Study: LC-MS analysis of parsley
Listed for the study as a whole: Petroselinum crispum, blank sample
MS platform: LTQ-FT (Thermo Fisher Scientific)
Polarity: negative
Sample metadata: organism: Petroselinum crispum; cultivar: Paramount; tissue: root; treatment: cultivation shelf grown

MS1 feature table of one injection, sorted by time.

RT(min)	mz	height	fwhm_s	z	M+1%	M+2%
12.36	688.1703	2.9e4	7	-	-	-
12.36	244.0654	2.8e4	18	-	-	-
12.36	343.9947	2.7e4	19	-	-	-
12.36	431.1041	2.7e4	12	-	-	-
12.36	690.9080	2.7e4	19	-	-	-
12.36	239.0765	2.1e4	17	-	-	-
12.36	552.7253	2.1e4	16	-	-	-
12.36	614.1343	2.1e4	28	-	-	-
12.36	357.1035	1.6e4	10	-	-	-
12.36	745.5501	1.5e4	19	-	-	-
12.36	749.4300	1.4e4	37	-	-	-
12.39	945.2720	5.5e4	8	1	40	-
12.39	893.2991	5.0e4	6	-	-	-
12.39	405.1250	4.2e4	12	-	-	-
12.39	573.1796	3.3e4	8	-	-	-
12.39	441.0917	3.0e4	10	-	-	-
12.39	579.1779	2.5e4	14	-	-	-
12.39	1381.7959	2.5e4	16	-	-	-
12.39	299.0617	2.4e4	10	-	-	-
12.39	685.0994	2.2e4	8	-	-	-
12.39	539.1826	2.2e4	16	-	-	-
12.39	646.0690	2.1e4	10	-	-	-
12.39	269.0515	1.9e4	25	-	-	-
12.39	255.0723	1.8e4	9	-	-	-
12.39	1021.3121	1.8e4	8	-	-	-
12.39	697.2030	1.6e4	19	-	-	-
12.39	921.2049	1.6e4	11	-	-	-
12.39	447.1354	1.5e4	12	-	-	-
12.39	517.0810	1.2e4	12	-	-	-
12.41	539.1385	6.7e4	8	1	22	-
12.41	1007.3316	4.8e4	8	1	47	-
12.41	859.2579	4.3e4	12	1	27	-
12.41	677.1181	4.2e4	8	-	-	-
12.41	581.1935	3.2e4	10	-	-	-
12.41	891.2827	2.8e4	6	-	-	-
12.41	734.2235	2.7e4	8	-	-	-
12.41	943.2562	2.7e4	10	-	-	-
12.41	1056.3201	2.7e4	5	-	-	-
12.41	367.1006	2.1e4	6	-	-	-
12.41	711.1837	2.0e4	12	-	-	-
